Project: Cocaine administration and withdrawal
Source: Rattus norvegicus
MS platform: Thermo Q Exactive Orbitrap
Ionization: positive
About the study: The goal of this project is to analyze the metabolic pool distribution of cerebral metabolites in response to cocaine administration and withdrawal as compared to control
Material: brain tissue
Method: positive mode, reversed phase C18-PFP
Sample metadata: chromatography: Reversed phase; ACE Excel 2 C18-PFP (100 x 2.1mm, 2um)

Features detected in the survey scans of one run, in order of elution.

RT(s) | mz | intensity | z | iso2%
34 | 332.5 | 5.3e4 | - | -
34 | 514.0 | 5.2e4 | - | -
34 | 286.8 | 4.8e4 | - | -
34 | 515.3 | 4.6e4 | - | -
34 | 403.5 | 4.6e4 | - | -
34 | 437.2 | 4.1e4 | - | -
34 | 459.0 | 3.8e4 | - | -
34 | 128.1 | 3.8e4 | - | -
34 | 473.8 | 3.7e4 | - | -
34 | 691.5 | 3.6e4 | - | -
34 | 470.8 | 3.5e4 | - | -
34 | 333.7 | 3.2e4 | - | -
34 | 466.4 | 3.1e4 | - | -
34 | 416.7 | 5.5e4 | - | -
34 | 236.9 | 5.4e4 | - | -
34 | 414.1 | 4.2e4 | - | -
34 | 485.2 | 3.6e4 | - | -
34 | 458.3 | 3.0e4 | - | -
34 | 246.1 | 3.0e4 | - | -
35 | 215.2 | 7.5e4 | - | -
35 | 301.0 | 5.2e4 | - | -
35 | 422.1 | 3.2e4 | - | -
35 | 183.1 | 8.7e4 | - | -
35 | 173.0 | 4.6e4 | - | -
35 | 320.8 | 3.7e4 | - | -
35 | 651.1 | 3.6e4 | - | -
35 | 670.7 | 3.1e4 | - | -
35 | 224.1 | 3.1e4 | - | -
35 | 350.8 | 2.9e4 | - | -
35 | 171.0 | 9.4e4 | - | -
35 | 556.8 | 4.7e4 | - | -
35 | 298.3 | 4.3e4 | - | -
35 | 582.1 | 3.0e4 | 1 | -
35 | 742.7 | 2.9e4 | - | -
36 | 897.4 | 4.3e4 | 1 | -
36 | 542.9 | 4.1e4 | - | -
36 | 608.9 | 3.9e4 | - | -
36 | 676.9 | 3.3e4 | - | -
36 | 524.8 | 2.9e4 | - | -
36 | 168.4 | 1.2e5 | - | -
36 | 662.9 | 8.6e4 | - | -
36 | 109.0 | 7.6e4 | - | -
36 | 780.4 | 3.2e4 | - | -
36 | 446.8 | 2.9e4 | - | -
37 | 478.7 | 1.3e5 | 1 | 28
37 | 410.7 | 1.3e5 | - | -
37 | 646.7 | 1.3e5 | - | -
37 | 698.7 | 1.0e5 | - | -
37 | 159.1 | 9.3e4 | - | -
37 | 730.6 | 8.9e4 | 1 | -
37 | 587.9 | 8.4e4 | - | -
37 | 496.8 | 8.2e4 | - | -
37 | 394.8 | 8.2e4 | - | -
37 | 687.7 | 8.0e4 | - | -
37 | 662.1 | 7.0e4 | - | -
37 | 866.6 | 6.7e4 | - | -
37 | 571.9 | 6.0e4 | - | -
37 | 374.9 | 6.0e4 | - | -
37 | 655.9 | 5.7e4 | - | -
37 | 814.0 | 5.6e4 | - | -
37 | 85.1 | 5.5e4 | - | -
37 | 535.8 | 5.3e4 | - | -
37 | 80.2 | 4.7e4 | - | -
37 | 739.6 | 4.7e4 | - | -
37 | 603.2 | 4.2e4 | - | -
37 | 546.1 | 4.0e4 | - | -
37 | 412.8 | 3.9e4 | - | -
37 | 959.8 | 3.9e4 | - | -
37 | 918.3 | 3.9e4 | - | -
37 | 724.6 | 3.8e4 | - | -
37 | 612.7 | 3.7e4 | - | -
37 | 328.8 | 3.5e4 | - | -
37 | 351.9 | 3.4e4 | - | -
37 | 622.8 | 3.3e4 | - | -
37 | 680.0 | 3.1e4 | - | -
37 | 788.5 | 3.1e4 | - | -
37 | 768.0 | 3.0e4 | - | -
37 | 727.0 | 3.0e4 | - | -
37 | 290.9 | 1.4e5 | - | -
37 | 243.0 | 1.4e5 | - | -
37 | 578.7 | 1.4e5 | 1 | -
37 | 426.8 | 1.4e5 | - | -
37 | 714.5 | 1.1e5 | 1 | -
37 | 546.7 | 9.8e4 | 1 | -
37 | 630.7 | 9.4e4 | - | -
37 | 462.8 | 9.3e4 | - | -
37 | 442.7 | 9.3e4 | - | -
37 | 782.5 | 7.9e4 | 1 | -
37 | 730.4 | 7.7e4 | - | -
37 | 614.7 | 7.3e4 | 1 | -
37 | 310.9 | 7.0e4 | - | -
37 | 682.8 | 6.7e4 | - | -
37 | 344.8 | 6.5e4 | - | -
37 | 750.6 | 6.3e4 | - | -
37 | 512.7 | 6.1e4 | - | -
37 | 732.5 | 5.7e4 | - | -
37 | 209.0 | 5.4e4 | - | -
37 | 850.8 | 5.0e4 | - | -
37 | 530.9 | 5.0e4 | - | -
37 | 383.9 | 4.9e4 | - | -
